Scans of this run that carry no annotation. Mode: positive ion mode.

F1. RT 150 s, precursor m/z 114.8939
peak_mz = 97.0645 96.0805 83.0503 79.0540 72.0806 69.0698
RA = 33 73 28 81 100 42

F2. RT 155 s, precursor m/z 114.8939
peak_mz = 114.8924 97.0649 96.0805 79.0541 72.0806 69.0697
RA = 28 40 70 100 94 53

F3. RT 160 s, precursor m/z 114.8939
peak_mz = 114.8924 96.0805 79.0541 72.0806 69.0698
RA = 36 85 67 100 42

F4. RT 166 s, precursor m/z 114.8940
peak_mz = 114.8928 96.0805 79.0541 74.0962 72.0806 69.0697
RA = 57 72 100 28 77 43

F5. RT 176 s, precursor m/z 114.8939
peak_mz = 114.8926 96.0806 79.0540 72.0806 69.0698 66.9340
RA = 43 51 100 92 50 32

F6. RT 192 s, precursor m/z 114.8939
peak_mz = 106.0742 96.0805 79.0541 72.0806 69.0697 57.0505
RA = 28 85 100 92 55 26

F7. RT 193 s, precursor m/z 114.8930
peak_mz = 96.0806 79.0540 72.0806 69.0697
RA = 42 100 80 49

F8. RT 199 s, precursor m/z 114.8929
peak_mz = 114.8930 96.0805 79.0540 72.0806 69.0697 65.0972
RA = 48 100 76 67 50 29

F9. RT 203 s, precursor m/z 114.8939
peak_mz = 97.0644 96.0806 94.0142 79.0540 72.0805 69.0698 58.9897
RA = 55 57 30 100 88 56 32

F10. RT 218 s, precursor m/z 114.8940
peak_mz = 96.0806 79.0540 72.0805 69.0698
RA = 81 100 67 35

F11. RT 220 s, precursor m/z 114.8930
peak_mz = 96.0805 94.0929 91.0572 86.0966 79.0540 72.0806 69.0698
RA = 48 26 30 25 89 100 43

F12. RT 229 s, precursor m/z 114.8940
peak_mz = 96.8797 96.0805 91.0569 79.0541 72.0806 69.0698 54.0061 51.0014
RA = 28 70 38 100 81 39 28 28

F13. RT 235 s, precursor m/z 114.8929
peak_mz = 110.9235 97.0644 96.0806 79.0541 72.0806 69.0697
RA = 29 40 80 100 98 50

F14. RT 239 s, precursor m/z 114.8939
peak_mz = 97.0645 96.0805 79.0540 74.0962 72.0807 67.0542
RA = 31 100 100 36 66 27

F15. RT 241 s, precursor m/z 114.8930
peak_mz = 96.0805 79.0540 74.0962 74.0601 72.0806 69.0697
RA = 79 100 35 28 51 31

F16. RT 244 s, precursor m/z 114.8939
peak_mz = 96.0806 79.0540 72.0806 71.0293
RA = 51 100 61 26

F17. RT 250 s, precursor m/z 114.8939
peak_mz = 114.8926 97.0647 96.0806 79.0541 72.0806 69.0698
RA = 37 27 70 100 93 32

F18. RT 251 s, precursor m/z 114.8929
peak_mz = 96.0806 79.0540 72.0807
RA = 39 100 94

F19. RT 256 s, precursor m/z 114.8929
peak_mz = 96.0806 79.0540 72.0805 69.0697 63.9661
RA = 72 100 79 42 28

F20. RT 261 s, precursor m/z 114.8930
peak_mz = 96.0806 86.0960 79.0540 74.0963 72.0806 69.0697 66.0478
RA = 47 35 100 51 92 40 26

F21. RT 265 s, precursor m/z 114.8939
peak_mz = 96.0806 79.0541 72.0806 69.8808 61.9360
RA = 57 97 100 28 28

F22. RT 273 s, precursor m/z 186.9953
peak_mz = 112.8953 104.9922 102.9636
RA = 8 100 6

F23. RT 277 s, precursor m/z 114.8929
peak_mz = 96.0805 80.0574 79.0540 72.0805 69.0697
RA = 75 28 100 89 53

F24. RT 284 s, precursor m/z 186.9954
peak_mz = 177.5105 173.4742 140.4330 128.0372 104.9921 93.2641 91.5212 85.2083 65.1146 59.2327
RA = 5 20 5 6 100 5 7 5 5 5

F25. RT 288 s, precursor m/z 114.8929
peak_mz = 97.0646 96.0806 79.0541 72.0807 69.0697 64.9073
RA = 30 72 100 70 46 26

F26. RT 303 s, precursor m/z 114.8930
peak_mz = 96.0807 79.0541 72.0807 70.8951 69.0698
RA = 67 100 100 29 54

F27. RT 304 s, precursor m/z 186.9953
peak_mz = 112.8956 104.9922
RA = 4 100

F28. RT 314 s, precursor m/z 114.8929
peak_mz = 96.0805 79.0540 72.0806 69.0697 67.0540
RA = 56 100 90 39 32

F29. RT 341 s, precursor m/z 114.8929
peak_mz = 97.0646 96.0807 79.0540 72.0806 69.0697
RA = 38 63 100 95 46

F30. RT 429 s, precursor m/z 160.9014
peak_mz = 160.9009 102.0627 101.0596 88.8777 83.0489
RA = 20 13 100 6 22

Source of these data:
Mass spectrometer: Thermo Fusion
Method: positive ion mode
Material: metabolite standards
Run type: standard
Title: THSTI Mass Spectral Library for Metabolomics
